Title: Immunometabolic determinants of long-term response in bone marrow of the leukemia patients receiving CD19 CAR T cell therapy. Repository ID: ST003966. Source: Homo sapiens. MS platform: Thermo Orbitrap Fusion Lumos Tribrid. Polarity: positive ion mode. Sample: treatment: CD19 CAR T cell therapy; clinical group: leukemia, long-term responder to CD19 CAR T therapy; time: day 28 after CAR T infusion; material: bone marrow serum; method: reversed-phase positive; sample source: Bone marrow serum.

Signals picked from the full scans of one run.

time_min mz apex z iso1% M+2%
5.37 232.1658 1.4e6 1 9 -
5.37 267.0456 1.3e6 - - -
5.37 286.0249 1.0e6 - - -
5.37 125.9862 1.5e6 - - -
5.38 258.0908 8.4e5 - - -
5.39 140.9820 2.1e6 - - -
5.42 290.1602 8.5e5 - - -
5.43 126.1364 1.1e6 - - -
5.44 204.0866 3.4e6 1 8 -
5.44 113.9636 2.2e6 - - -
5.44 232.1545 1.8e6 1 12 -
5.44 186.0762 1.4e6 - - -
5.44 130.0079 1.3e6 - - -
5.45 226.0688 9.0e5 - - -
5.50 162.9981 3.3e6 - - -
5.50 140.9820 1.8e6 1 8 -
5.52 113.9637 2.0e6 - - -
5.53 126.0913 8.9e5 - - -
5.55 169.0971 1.5e6 - - -
5.55 629.2526 8.6e5 1 32 -
5.55 143.0395 8.1e5 - - -
5.56 220.1181 2.7e6 1 10 -
5.57 279.0204 2.8e6 1 7 16
5.57 423.0643 1.3e6 - - -
5.57 289.0050 1.1e6 - - -
5.57 160.0449 1.1e6 - - -
5.57 182.0691 9.4e5 - - -
5.57 330.0314 9.1e5 - - -
5.57 203.0540 8.3e5 - - -
5.57 307.0156 8.2e5 - - -
5.57 312.1305 1.1e6 - - -
5.59 137.9870 2.5e6 1 3 -
5.59 138.9860 2.2e6 - - -
5.59 126.1364 1.1e6 - - -
5.61 173.1285 1.2e6 1 8 -
5.62 128.9507 1.2e6 - - -
5.63 302.1965 3.2e6 1 16 -
5.63 141.9585 8.9e5 - - -
5.65 515.2095 1.4e6 1 25 -
5.67 113.9636 2.0e6 - - -
5.67 125.9862 1.5e6 - - -
5.69 153.9978 1.7e6 - - -
5.70 464.2126 1.4e6 3 71 -
5.70 128.9507 1.3e6 - - -
5.71 195.1227 3.5e6 - - -
5.71 217.1047 2.5e6 1 10 -
5.71 140.9820 1.5e6 - - -
5.71 240.1807 1.4e6 1 12 -
5.71 141.9585 8.9e5 - - -
5.71 758.2945 8.7e5 - - -
5.72 243.1830 3.6e6 2 27 -
5.72 113.9636 2.2e6 - - -
5.72 124.0756 1.5e6 - - -
5.72 485.3584 1.3e6 1 36 -
5.72 157.0835 9.5e5 - - -
5.72 126.1364 8.8e5 - - -
5.73 529.2754 1.7e6 2 32 -
5.73 529.0246 1.4e6 2 69 -
5.73 705.0300 9.1e5 3 107 -
5.76 503.6467 4.2e6 2 52 -
5.76 1006.2850 2.1e6 1 52 20
5.76 499.6417 2.0e6 2 45 -
5.76 499.1388 1.6e6 - - -
5.76 484.6624 1.4e6 2 41 -
5.76 961.3839 8.7e5 1 31 -
5.77 130.0650 5.9e6 1 10 -
5.77 143.0728 5.7e6 1 5 -
5.77 409.1869 5.0e6 1 24 -
5.77 117.0572 3.9e6 1 8 -
5.77 491.6564 3.6e6 2 61 -
5.77 142.0650 3.5e6 1 7 -
5.77 966.3391 3.2e6 1 39 9
5.77 178.2868 3.0e6 - - -
5.77 160.0756 2.8e6 1 13 -
5.77 115.0541 2.5e6 1 10 -
5.77 206.0942 2.1e6 - - -
5.77 189.0683 1.5e6 - - -
5.77 227.0791 1.5e6 1 11 -
5.77 125.9861 1.5e6 - - -
5.77 221.0922 1.2e6 - - -
5.77 657.1936 9.5e5 - - -
5.77 471.1138 8.9e5 - - -
5.77 483.6677 8.7e5 2 43 -
5.78 367.1496 1.2e6 1 22 -
5.78 346.2223 1.1e6 - - -
5.79 618.8125 1.1e6 - - -
5.80 113.9636 2.0e6 - - -
5.80 122.0964 8.2e5 - - -
5.81 190.9931 5.4e6 - - -
5.81 185.1286 2.9e6 1 11 -
5.81 126.0913 1.3e6 1 7 -
5.81 126.1364 9.3e5 - - -
5.82 143.0395 9.7e5 - - -
5.83 162.9982 4.2e6 1 5 -
5.84 130.0079 1.2e6 - - -
5.86 195.1128 8.3e5 - - -
5.88 137.9871 2.2e6 1 3 25
5.89 130.0079 1.1e6 - - -
5.90 188.0918 2.0e6 - - -
5.90 125.9864 1.4e6 - - -
5.91 785.0550 1.9e6 3 117 -
5.92 239.1494 2.6e6 1 12 -
5.92 261.1446 1.3e6 - - -
5.92 284.2072 1.1e6 1 14 -
5.93 261.1315 1.4e6 1 11 -
5.93 338.1350 1.4e6 - - -
5.93 207.1132 1.0e6 - - -
5.93 208.1165 9.9e5 - - -
5.95 146.0604 1.5e6 - - -
5.95 580.1767 8.5e5 - - -
5.97 134.5527 3.4e6 - - -
5.97 146.0608 2.2e6 - - -
5.97 146.5429 1.2e6 - - -
5.98 206.0957 6.1e6 2 15 -
5.98 287.1311 5.4e6 2 34 -
5.98 202.5788 5.1e6 - - -
5.98 182.0986 4.8e6 2 25 -
5.98 423.1545 4.5e6 - - -
5.98 425.1735 4.4e6 1 19 -
5.98 267.1519 4.2e6 2 40 -
5.98 201.0799 3.5e6 - - -
5.98 201.5796 3.3e6 - - -
5.98 220.5727 3.0e6 2 26 -
5.98 284.1272 2.7e6 - - -
5.98 277.0516 2.6e6 - - -
5.98 283.1268 2.5e6 2 48 -
5.98 209.0699 2.4e6 - - -
5.98 282.6229 2.1e6 - - -
5.98 288.0420 2.1e6 - - -
5.98 327.1001 2.0e6 2 37 -
5.98 440.1378 2.0e6 - - -
5.98 199.0927 1.9e6 - - -
5.98 192.0983 1.9e6 - - -
5.98 394.1322 1.9e6 - - -
5.98 287.0835 1.7e6 - - -
5.98 415.1445 1.7e6 - - -
5.98 439.1246 1.4e6 - - -
5.98 255.0665 1.4e6 - - -
5.98 194.0932 1.2e6 - - -
5.98 125.5478 1.2e6 - - -
5.98 365.1783 1.2e6 - - -
5.98 447.1583 1.1e6 - - -
5.98 176.0667 1.1e6 - - -
5.98 421.1593 1.1e6 1 43 -
5.98 395.1391 1.1e6 - - -
5.98 448.1581 1.1e6 - - -
5.98 172.1107 1.1e6 - - -
5.98 231.0934 1.0e6 - - -
5.98 401.1526 9.5e5 - - -
5.98 385.1847 8.7e5 - - -
5.98 271.0390 8.3e5 - - -
5.98 143.5581 8.1e5 - - -
5.99 316.0370 2.9e6 1 11 -
5.99 251.0520 2.5e6 - - -
5.99 199.0738 2.5e6 2 19 -
5.99 203.0759 2.2e6 2 21 -
5.99 278.0508 2.1e6 - - -
5.99 142.5390 1.5e6 - - -
5.99 253.0477 1.3e6 - - -
5.99 233.0890 1.2e6 - - -
5.99 200.0716 1.1e6 - - -
5.99 126.5635 9.6e5 - - -
5.99 138.0720 9.2e5 - - -
5.99 259.0883 8.8e5 - - -
6.00 376.1686 1.5e6 - - -
6.01 855.1007 8.9e5 3 79 -
6.02 709.7931 5.9e6 1 9 -
6.02 710.2225 5.4e6 - - -
6.02 828.4252 5.4e6 - - -
6.02 710.3661 3.8e6 - - -
6.02 621.3201 2.8e6 - - -
6.02 709.6502 2.3e6 - - -
6.02 827.7566 2.2e6 1 82 -
6.02 621.4452 2.1e6 - - -
6.02 993.5069 1.9e6 - - -
6.02 993.7072 1.6e6 - - -
6.02 621.5705 1.5e6 - - -
6.02 621.1954 1.4e6 2 68 -
6.02 178.2890 1.2e6 - - -
6.02 994.1084 1.0e6 - - -
6.04 523.0732 2.3e6 - - -
6.04 502.8637 2.2e6 - - -
6.04 522.8726 1.8e6 - - -
6.04 523.2738 1.7e6 - - -
6.04 502.6633 1.6e6 - - -
6.04 574.6944 1.4e6 - - -
6.04 574.4937 1.2e6 - - -
6.04 523.4743 1.1e6 - - -
6.04 574.2931 9.1e5 - - -
6.05 503.0642 1.1e6 - - -
6.06 125.9865 1.4e6 - - -
6.06 130.0081 1.1e6 - - -
6.08 113.9637 2.0e6 - - -
6.08 143.0398 1.1e6 - - -
6.09 125.9863 1.5e6 - - -
6.09 138.9860 1.4e6 - - -
6.10 127.0946 1.7e6 - - -
6.10 141.9786 1.2e6 - - -
6.12 283.1752 2.2e6 1 12 -
6.12 300.2017 1.8e6 1 12 -
